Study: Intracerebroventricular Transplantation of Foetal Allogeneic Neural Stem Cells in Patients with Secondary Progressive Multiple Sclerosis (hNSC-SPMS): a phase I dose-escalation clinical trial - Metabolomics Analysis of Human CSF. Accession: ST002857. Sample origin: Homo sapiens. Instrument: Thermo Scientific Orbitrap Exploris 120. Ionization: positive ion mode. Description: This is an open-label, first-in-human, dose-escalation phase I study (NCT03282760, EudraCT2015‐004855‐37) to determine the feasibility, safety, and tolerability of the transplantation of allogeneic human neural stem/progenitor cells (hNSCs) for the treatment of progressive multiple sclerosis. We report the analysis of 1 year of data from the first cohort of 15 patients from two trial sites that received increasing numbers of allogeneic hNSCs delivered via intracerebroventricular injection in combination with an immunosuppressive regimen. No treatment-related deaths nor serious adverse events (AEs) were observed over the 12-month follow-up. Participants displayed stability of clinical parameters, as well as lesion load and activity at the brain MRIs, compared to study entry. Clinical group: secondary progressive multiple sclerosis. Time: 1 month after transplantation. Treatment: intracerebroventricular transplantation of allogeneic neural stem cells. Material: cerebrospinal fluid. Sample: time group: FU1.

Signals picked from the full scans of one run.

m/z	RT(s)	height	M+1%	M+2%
119.0295	241	2.9e5	-	-
94.5457	241	1.1e5	-	-
669.1752	241	1.0e5	-	-
132.9750	241	8.5e4	-	-
91.0277	241	7.9e4	-	-
102.0095	242	2.1e5	-	-
903.3757	242	1.1e5	-	-
119.0255	242	5.8e4	-	-
90.5070	242	7.3e5	-	-
112.5195	242	2.3e5	-	-
165.9829	242	6.6e4	-	-
635.1483	242	6.0e4	-	-
153.1275	242	5.8e4	-	-
156.9906	242	4.8e5	-	-
105.0164	242	1.2e5	-	-
145.9792	242	7.0e4	-	-
267.2683	242	6.4e4	-	-
184.9855	243	6.8e5	-	-
143.9968	243	6.4e4	-	-
256.2353	243	6.0e4	-	-
342.3086	243	5.7e4	-	-
631.1933	243	1.0e5	-	-
119.5174	243	9.1e4	-	-
246.8624	243	5.7e4	-	-
103.0088	243	1.1e5	-	-
221.0346	243	1.0e5	-	-
259.8941	243	8.7e4	-	-
300.5553	243	7.4e4	-	-
741.1960	243	7.2e4	-	-
99.0443	243	5.9e4	-	-
122.0194	243	5.8e4	-	-
184.9855	244	6.1e5	-	-
115.9642	244	4.7e5	-	-
101.0115	244	7.6e4	-	-
78.9990	244	5.6e4	-	-
295.8831	244	5.5e4	-	-
83.5360	244	1.0e5	-	-
596.1555	244	6.5e4	-	-
101.0963	244	5.4e4	-	-
89.0024	244	6.7e4	-	-
171.1015	244	5.8e4	-	-
357.0670	244	5.5e4	-	-
187.9579	244	5.1e4	-	-
74.5306	244	6.7e4	-	-
535.1705	244	6.5e4	-	-
312.2533	244	5.1e4	-	-
200.9910	245	8.2e4	-	-
153.1274	245	8.2e4	-	-
224.9885	245	5.9e4	-	-
385.3466	245	5.2e4	-	-
93.0042	245	2.6e5	-	-
112.5195	245	2.1e5	-	-
303.8838	245	1.2e5	-	-
172.9959	245	8.9e4	-	-
333.5475	245	8.6e4	-	-
746.1551	245	7.6e4	-	-
91.0277	245	7.5e4	-	-
160.9696	245	7.2e4	-	-
281.0515	245	7.1e4	-	-
160.9717	245	6.7e4	-	-
104.0708	245	5.7e4	-	-
277.8601	245	5.4e4	-	-
112.0210	245	9.1e4	-	-
236.9387	245	7.3e4	-	-
503.1080	245	6.3e4	-	-
182.9619	245	5.8e4	-	-
356.0696	245	5.7e4	-	-
173.9886	245	1.8e5	-	-
96.9609	245	1.3e5	-	-
481.1576	245	9.9e4	-	-
300.5553	245	6.7e4	-	-
254.2196	245	6.2e4	-	-
304.8916	246	2.9e5	-	-
155.9871	246	7.4e4	-	-
113.0294	246	7.3e4	-	-
138.4801	246	6.4e4	-	-
100.9320	246	5.5e4	-	-
118.0864	246	9.2e5	-	-
184.9855	246	5.2e5	-	-
94.5469	246	9.3e4	-	-
343.2480	246	6.4e4	-	-
86.0064	246	6.3e4	-	-
111.5220	246	5.4e5	-	-
204.9668	246	1.8e5	-	-
282.9104	246	9.7e4	-	-
294.8628	246	9.3e4	-	-
149.9560	246	9.1e4	-	-
255.1955	246	6.1e4	-	-
73.0466	246	6.1e4	-	-
160.0968	246	5.8e4	-	-
101.0112	246	5.4e4	-	-
128.9509	247	2.3e5	-	-
234.9566	247	1.8e5	-	-
299.9127	247	1.8e5	-	-
169.9976	247	1.3e5	-	-
105.9538	247	1.1e5	-	-
115.0173	247	7.3e4	-	-
156.9660	247	3.9e5	-	-
147.9705	247	3.0e5	-	-
448.1171	247	1.1e5	-	-
404.8165	247	9.7e4	-	-
184.0015	247	5.2e4	-	-
159.9647	247	2.1e5	-	-
184.9609	247	1.3e5	-	-
197.9925	247	1.2e5	-	-
90.0551	247	7.2e4	-	-
201.0083	247	7.1e4	-	-
128.9712	247	5.5e4	-	-
148.9770	248	6.6e5	-	-
200.9913	248	1.1e5	-	-
113.0295	248	9.0e4	-	-
132.9777	248	7.0e4	-	-
144.9569	248	6.6e4	-	-
225.2213	248	6.1e4	-	-
175.9766	248	5.9e4	-	-
227.9828	248	1.8e5	-	-
156.9758	248	1.3e5	-	-
117.9347	248	9.3e4	-	-
242.8913	248	7.2e4	-	-
182.9618	248	5.1e4	-	-
154.0443	248	5.1e4	-	-
90.5070	248	6.1e5	-	-
242.9825	248	3.3e5	-	-
201.9835	248	9.8e4	-	-
217.9984	248	9.6e4	-	-
557.1739	248	8.3e4	-	-
217.0032	248	7.9e4	-	-
100.0396	248	6.0e4	-	-
91.0087	248	5.9e4	-	-
119.5175	248	9.6e4	-	-
214.0036	248	8.1e4	-	-
126.0915	248	6.5e4	-	-
181.9956	248	6.0e4	-	-
78.9990	248	5.6e4	-	-
114.9608	248	5.6e4	-	-
130.0500	248	5.2e4	-	-
156.1019	248	5.1e4	-	-
114.0173	249	2.1e5	-	-
155.9871	249	5.8e4	-	-
118.0500	249	5.6e4	-	-
275.8889	249	5.6e4	-	-
138.4953	249	5.9e4	-	-
100.5129	249	7.3e4	-	-
89.0027	250	6.6e4	-	-
258.8862	250	5.6e4	-	-
276.8967	250	3.0e5	-	-
98.0162	250	1.6e5	-	-
97.9690	250	6.0e4	-	-
195.1227	250	5.3e4	-	-
174.9765	250	8.6e4	-	-
356.0694	250	6.8e4	-	-
120.5258	250	6.3e4	-	-
486.1131	250	5.4e4	-	-
115.9642	251	3.0e5	-	-
187.9589	251	6.2e4	-	-
132.0656	251	5.9e4	-	-
94.5468	251	5.9e4	-	-
68.9935	251	9.6e5	-	-
206.9379	251	6.5e4	-	-
561.1289	251	5.3e4	-	-
130.9665	251	8.4e5	-	-
78.5005	251	7.7e4	-	-
86.0065	252	6.0e4	-	-
87.0918	252	5.9e4	-	-
155.9873	252	5.5e4	-	-
101.0116	252	5.3e4	-	-
113.5280	252	7.1e4	-	-
158.1652	252	5.4e4	-	-
172.9962	252	7.3e4	-	-
283.2269	252	5.9e4	-	-
596.1380	252	5.8e4	-	-
539.1469	252	5.4e4	-	-
146.9613	253	5.7e4	-	-
119.0294	253	1.8e5	-	-
200.9909	253	6.6e4	-	-
67.9959	253	5.9e4	-	-
167.1067	253	5.3e4	-	-
98.0162	253	1.2e5	-	-
100.0395	253	5.6e4	-	-
182.9618	253	5.4e4	-	-
79.0179	254	8.6e4	-	-
114.0915	254	5.3e4	-	-
72.9372	254	5.1e4	-	-
115.9642	254	2.9e5	-	-
119.0294	254	1.5e5	-	-
115.0173	254	7.0e4	-	-
584.2053	254	6.1e4	-	-
156.1019	254	5.5e4	-	-
101.0114	254	5.3e4	-	-
204.0866	254	5.1e4	-	-
203.0855	255	1.7e5	-	-
105.0164	255	6.1e4	-	-
300.5554	255	5.4e4	-	-
122.5473	255	6.0e4	-	-
356.0694	255	6.8e4	-	-
91.0277	256	6.9e4	-	-
181.9956	256	5.4e4	-	-
90.5070	257	4.5e5	-	-
107.0198	257	1.9e5	-	-
119.0294	257	1.3e5	-	-
